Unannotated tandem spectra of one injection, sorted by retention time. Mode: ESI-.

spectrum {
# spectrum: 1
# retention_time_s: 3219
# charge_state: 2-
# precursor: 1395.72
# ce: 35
#mz,Intensity
1161.225,185
1203.606,238
1216.765,279
1224.233,258
1232.621,999
1281.802,340
1337.361,194
1364.919,162
1374.669,549
1569.848,243
}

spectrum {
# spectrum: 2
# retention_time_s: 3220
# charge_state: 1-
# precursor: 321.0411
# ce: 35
#mz,Intensity
120.877,110
241.056,999
}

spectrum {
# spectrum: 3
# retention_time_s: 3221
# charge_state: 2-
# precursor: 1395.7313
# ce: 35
#mz,Intensity
1118.902,190
1203.513,397
1216.741,136
1224.041,465
1232.649,999
1281.786,324
1374.690,892
1458.831,141
1569.884,249
1587.974,256
}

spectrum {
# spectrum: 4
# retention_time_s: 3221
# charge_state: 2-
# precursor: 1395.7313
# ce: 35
#mz,Intensity
1161.636,281
1224.649,248
1225.555,198
1233.104,394
1233.896,486
1274.133,160
1282.523,216
1375.144,314
1375.936,999
1570.151,142
}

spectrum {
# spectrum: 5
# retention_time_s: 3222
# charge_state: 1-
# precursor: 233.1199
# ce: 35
#mz,Intensity
215.098,999
}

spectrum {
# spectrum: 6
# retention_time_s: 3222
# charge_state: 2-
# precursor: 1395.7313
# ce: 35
#mz,Intensity
1162.183,341
1217.753,245
1226.067,216
1233.724,791
1234.515,377
1282.602,228
1283.556,190
1375.887,999
1376.795,432
1571.949,214
}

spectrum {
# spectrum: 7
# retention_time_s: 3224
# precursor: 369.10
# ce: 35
#mz,Intensity
323.074,999
351.363,136
}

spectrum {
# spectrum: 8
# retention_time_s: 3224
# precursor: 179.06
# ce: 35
#mz,Intensity
88.957,762
95.057,94
100.931,115
112.961,148
118.964,127
122.998,171
130.885,231
134.963,563
143.054,710
161.133,999
}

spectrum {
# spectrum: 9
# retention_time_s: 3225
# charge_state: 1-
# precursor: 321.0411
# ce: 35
#mz,Intensity
120.922,89
121.863,45
182.913,33
223.930,33
241.114,95
242.171,999
278.082,79
278.959,32
303.365,30
307.110,46
}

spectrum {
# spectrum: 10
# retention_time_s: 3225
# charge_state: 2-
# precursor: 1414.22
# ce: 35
#mz,Intensity
1109.850,311
1131.237,353
1150.692,355
1163.584,999
1392.735,670
1784.693,310
1832.863,345
1983.731,417
1989.653,366
1992.602,822
}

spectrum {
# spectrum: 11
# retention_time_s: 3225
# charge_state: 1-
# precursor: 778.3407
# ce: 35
#mz,Intensity
553.410,75
557.357,540
602.601,48
675.172,46
689.186,134
701.417,104
710.099,138
719.265,999
732.050,64
760.487,185
}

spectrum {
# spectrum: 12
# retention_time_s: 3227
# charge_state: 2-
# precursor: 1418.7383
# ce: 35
#mz,Intensity
1569.396,999
1813.019,566
1838.873,286
1917.297,692
1941.157,364
1963.286,937
1986.917,639
1992.669,490
1999.411,668
}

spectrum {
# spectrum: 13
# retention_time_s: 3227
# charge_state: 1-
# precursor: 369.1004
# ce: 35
#mz,Intensity
323.189,999
325.246,44
333.118,33
351.263,115
}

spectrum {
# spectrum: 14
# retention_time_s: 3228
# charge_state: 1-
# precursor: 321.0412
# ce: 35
#mz,Intensity
120.989,50
121.970,37
201.989,31
241.081,86
242.176,999
278.239,34
286.106,66
304.161,44
}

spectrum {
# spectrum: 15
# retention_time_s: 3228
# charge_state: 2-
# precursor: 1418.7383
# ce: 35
#mz,Intensity
1992.701,241
1998.189,999
}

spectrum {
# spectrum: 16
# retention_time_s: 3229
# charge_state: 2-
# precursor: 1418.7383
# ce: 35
#mz,Intensity
1132.896,229
1350.918,999
1602.262,213
1648.539,181
1660.222,114
1962.149,195
1980.960,141
1991.760,463
1998.706,427
}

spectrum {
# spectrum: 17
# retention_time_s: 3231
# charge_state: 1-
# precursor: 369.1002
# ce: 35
#mz,Intensity
297.178,31
323.183,999
325.131,43
333.167,67
351.195,232
}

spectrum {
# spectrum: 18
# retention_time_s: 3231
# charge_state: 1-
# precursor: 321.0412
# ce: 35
#mz,Intensity
120.961,87
122.045,47
223.864,35
241.054,66
242.142,999
285.967,59
}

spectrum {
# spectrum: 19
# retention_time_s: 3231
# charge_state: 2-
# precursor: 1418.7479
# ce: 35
#mz,Intensity
1237.610,414
1540.305,549
1858.090,260
1992.668,139
1994.264,999
}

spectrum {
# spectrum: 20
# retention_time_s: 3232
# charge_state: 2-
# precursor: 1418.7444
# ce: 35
#mz,Intensity
1439.698,198
1907.716,100
1918.059,72
1950.565,91
1959.871,237
1965.982,999
1992.653,402
1996.190,525
}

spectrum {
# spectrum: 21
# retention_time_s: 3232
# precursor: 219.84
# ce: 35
#mz,Intensity
142.844,31
147.905,69
175.052,393
182.883,73
183.974,41
190.966,113
192.103,69
201.149,516
201.866,999
202.847,96
}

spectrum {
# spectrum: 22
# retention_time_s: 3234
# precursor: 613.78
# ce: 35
#mz,Intensity
309.199,999
344.158,460
462.999,852
500.213,619
515.117,580
566.989,751
569.703,710
587.829,453
592.124,671
595.064,522
}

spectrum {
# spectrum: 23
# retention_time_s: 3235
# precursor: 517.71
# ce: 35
#mz,Intensity
446.234,114
454.395,120
469.060,188
471.444,443
474.298,245
479.206,113
481.093,113
482.196,999
498.200,169
499.976,286
}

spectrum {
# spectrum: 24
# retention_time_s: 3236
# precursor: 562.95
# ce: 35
#mz,Intensity
435.313,299
439.239,532
476.765,228
483.287,208
488.163,729
517.177,999
524.722,729
526.102,209
533.291,468
544.977,879
}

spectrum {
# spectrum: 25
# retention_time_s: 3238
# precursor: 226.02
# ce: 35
#mz,Intensity
79.891,843
131.885,43
146.057,999
147.193,59
178.142,40
179.802,75
208.060,258
}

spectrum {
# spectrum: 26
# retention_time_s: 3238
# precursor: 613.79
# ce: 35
#mz,Intensity
379.162,601
517.104,441
540.029,581
541.506,999
545.876,639
567.118,923
569.649,468
596.284,664
599.688,389
605.016,519
}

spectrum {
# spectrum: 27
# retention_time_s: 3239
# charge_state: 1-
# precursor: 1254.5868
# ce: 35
#mz,Intensity
693.458,130
822.465,203
861.613,190
932.731,92
950.730,233
1014.293,130
1128.922,133
1135.569,359
1236.310,999
1236.958,315
}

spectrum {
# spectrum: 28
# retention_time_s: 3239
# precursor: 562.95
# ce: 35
#mz,Intensity
343.200,144
366.796,325
457.056,206
469.988,161
475.105,513
479.100,183
517.127,246
521.402,288
526.440,506
545.197,999
}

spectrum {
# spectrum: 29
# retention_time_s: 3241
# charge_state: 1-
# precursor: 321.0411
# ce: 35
#mz,Intensity
120.893,101
200.984,39
241.164,999
303.191,48
}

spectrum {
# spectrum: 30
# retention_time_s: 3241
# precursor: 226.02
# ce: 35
#mz,Intensity
79.883,848
146.011,999
162.111,83
180.094,87
198.200,55
208.098,196
}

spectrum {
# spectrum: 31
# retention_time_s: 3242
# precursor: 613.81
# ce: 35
#mz,Intensity
338.125,281
353.337,291
429.095,232
540.230,387
544.980,622
568.199,218
569.944,194
594.984,182
595.738,999
599.057,860
}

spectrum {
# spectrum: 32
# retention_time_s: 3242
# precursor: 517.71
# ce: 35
#mz,Intensity
412.230,145
446.328,187
471.350,129
472.481,128
479.202,236
480.235,287
481.721,144
482.325,999
488.859,204
499.697,364
}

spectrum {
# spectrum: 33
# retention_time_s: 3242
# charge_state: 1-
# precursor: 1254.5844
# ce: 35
#mz,Intensity
431.396,131
528.555,92
950.538,328
960.646,107
1004.680,192
1186.172,244
1192.820,311
1197.156,127
1223.244,152
1236.529,999
}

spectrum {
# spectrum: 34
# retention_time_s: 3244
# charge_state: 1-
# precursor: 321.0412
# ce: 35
#mz,Intensity
120.915,96
135.026,30
201.034,67
241.067,999
277.126,40
}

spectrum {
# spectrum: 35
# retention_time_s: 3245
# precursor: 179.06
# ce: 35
#mz,Intensity
56.958,79
88.977,101
112.962,109
118.955,248
125.029,78
135.088,999
137.047,137
143.003,600
151.198,290
160.897,295
}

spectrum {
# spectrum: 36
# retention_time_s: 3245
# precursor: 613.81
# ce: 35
#mz,Intensity
432.351,233
512.010,350
517.287,756
522.127,915
526.399,369
566.441,233
567.387,224
567.988,999
595.543,223
596.398,480
}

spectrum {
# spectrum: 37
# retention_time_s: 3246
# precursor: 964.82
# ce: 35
#mz,Intensity
798.116,999
852.894,323
918.380,747
956.415,747
}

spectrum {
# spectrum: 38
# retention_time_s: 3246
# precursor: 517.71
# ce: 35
#mz,Intensity
221.904,101
358.251,115
431.029,190
444.320,117
446.313,76
473.310,94
475.849,63
480.165,78
482.143,999
499.787,171
}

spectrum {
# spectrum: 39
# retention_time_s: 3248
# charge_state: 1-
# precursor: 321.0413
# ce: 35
#mz,Intensity
119.020,30
120.876,117
201.127,38
241.169,999
275.065,43
284.997,58
303.216,198
}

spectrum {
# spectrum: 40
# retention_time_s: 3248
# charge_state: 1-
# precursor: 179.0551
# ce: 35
#mz,Intensity
95.067,82
108.989,147
112.865,160
118.875,131
135.066,999
143.078,258
151.002,343
161.070,773
162.863,72
164.073,128
}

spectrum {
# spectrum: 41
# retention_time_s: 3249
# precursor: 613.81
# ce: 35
#mz,Intensity
451.043,196
497.529,187
499.843,420
512.873,223
526.062,286
556.104,217
568.896,179
577.057,242
595.152,999
596.220,233
}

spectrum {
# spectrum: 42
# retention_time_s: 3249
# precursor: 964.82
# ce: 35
#mz,Intensity
617.820,208
811.016,301
868.096,210
947.942,189
956.395,999
}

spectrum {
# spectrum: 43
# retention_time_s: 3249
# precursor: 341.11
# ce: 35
#mz,Intensity
179.068,165
245.056,107
283.271,93
295.119,205
296.954,272
305.176,112
322.657,143
323.321,999
324.154,248
325.273,89
}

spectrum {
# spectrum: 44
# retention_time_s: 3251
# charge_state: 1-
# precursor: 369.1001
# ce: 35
#mz,Intensity
323.142,999
325.021,30
351.302,166
}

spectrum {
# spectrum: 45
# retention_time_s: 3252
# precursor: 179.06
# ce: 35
#mz,Intensity
88.973,212
106.885,341
113.097,171
123.106,541
131.109,163
135.034,999
136.969,155
142.926,786
148.893,343
160.877,562
}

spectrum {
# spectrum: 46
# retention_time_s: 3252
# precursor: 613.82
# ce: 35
#mz,Intensity
218.198,286
347.094,499
409.395,780
490.803,288
492.180,959
531.635,511
546.880,318
553.460,999
567.987,562
595.960,720
}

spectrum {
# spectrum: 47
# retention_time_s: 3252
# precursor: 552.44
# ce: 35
#mz,Intensity
456.009,321
489.547,201
495.716,503
501.064,220
506.951,999
508.116,643
509.018,230
516.075,696
534.155,556
543.052,308
}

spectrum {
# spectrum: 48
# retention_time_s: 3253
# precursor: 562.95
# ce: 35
#mz,Intensity
364.874,528
448.806,388
466.098,461
474.223,384
490.989,999
517.433,667
518.904,498
526.402,666
528.310,480
539.713,833
}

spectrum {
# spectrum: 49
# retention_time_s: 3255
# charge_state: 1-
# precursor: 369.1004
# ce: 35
#mz,Intensity
323.084,999
325.209,31
351.198,245
}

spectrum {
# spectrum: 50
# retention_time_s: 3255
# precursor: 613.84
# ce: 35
#mz,Intensity
257.805,152
437.319,198
526.042,461
553.524,261
555.551,272
569.389,176
577.936,310
594.014,162
595.474,999
596.123,205
}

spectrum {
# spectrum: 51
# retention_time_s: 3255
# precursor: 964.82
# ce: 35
#mz,Intensity
608.526,94
681.997,999
716.239,558
821.417,635
852.618,714
882.536,259
}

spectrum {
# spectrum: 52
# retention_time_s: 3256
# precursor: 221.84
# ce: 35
#mz,Intensity
120.864,91
130.843,107
143.028,57
175.129,75
177.062,70
177.793,56
184.908,53
203.063,280
203.950,999
204.960,116
}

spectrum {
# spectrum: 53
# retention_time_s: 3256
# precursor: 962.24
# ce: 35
#mz,Intensity
776.433,291
834.158,568
836.846,999
872.419,339
944.955,449
}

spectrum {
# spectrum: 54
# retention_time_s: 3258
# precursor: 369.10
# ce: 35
#mz,Intensity
307.177,34
323.121,999
351.277,143
}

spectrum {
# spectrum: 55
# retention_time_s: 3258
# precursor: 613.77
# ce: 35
#mz,Intensity
365.990,999
433.147,434
553.347,687
566.984,710
567.967,321
575.661,548
578.143,480
589.441,562
597.130,501
599.255,546
}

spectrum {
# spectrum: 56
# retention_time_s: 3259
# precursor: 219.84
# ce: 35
#mz,Intensity
161.054,179
175.015,999
176.047,99
182.980,245
183.982,696
185.010,441
191.008,259
199.009,122
202.985,475
204.829,267
}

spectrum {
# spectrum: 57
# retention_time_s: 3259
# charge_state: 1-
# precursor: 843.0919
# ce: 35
#mz,Intensity
599.140,117
711.056,151
751.116,189
762.447,107
800.349,407
803.508,999
805.695,102
828.396,97
}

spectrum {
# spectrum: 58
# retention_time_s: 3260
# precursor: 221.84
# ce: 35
#mz,Intensity
109.139,73
113.017,76
130.968,187
141.029,47
174.915,107
179.071,146
184.893,35
185.982,41
203.805,999
204.907,39
}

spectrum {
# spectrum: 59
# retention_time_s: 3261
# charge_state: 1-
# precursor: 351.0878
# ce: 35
#mz,Intensity
271.160,999
272.095,139
305.185,45
314.996,32
333.178,33
}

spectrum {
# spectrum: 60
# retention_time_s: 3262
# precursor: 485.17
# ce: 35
#mz,Intensity
152.992,374
169.118,999
241.001,831
305.158,917
315.073,719
441.116,309
444.866,201
448.686,275
449.350,407
466.906,313
}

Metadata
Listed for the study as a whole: food metagenome, blank sample
Mass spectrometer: LTQ-FT (Thermo Fisher Scientific)
This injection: organism: food metagenome; food: Liquid milk
Title: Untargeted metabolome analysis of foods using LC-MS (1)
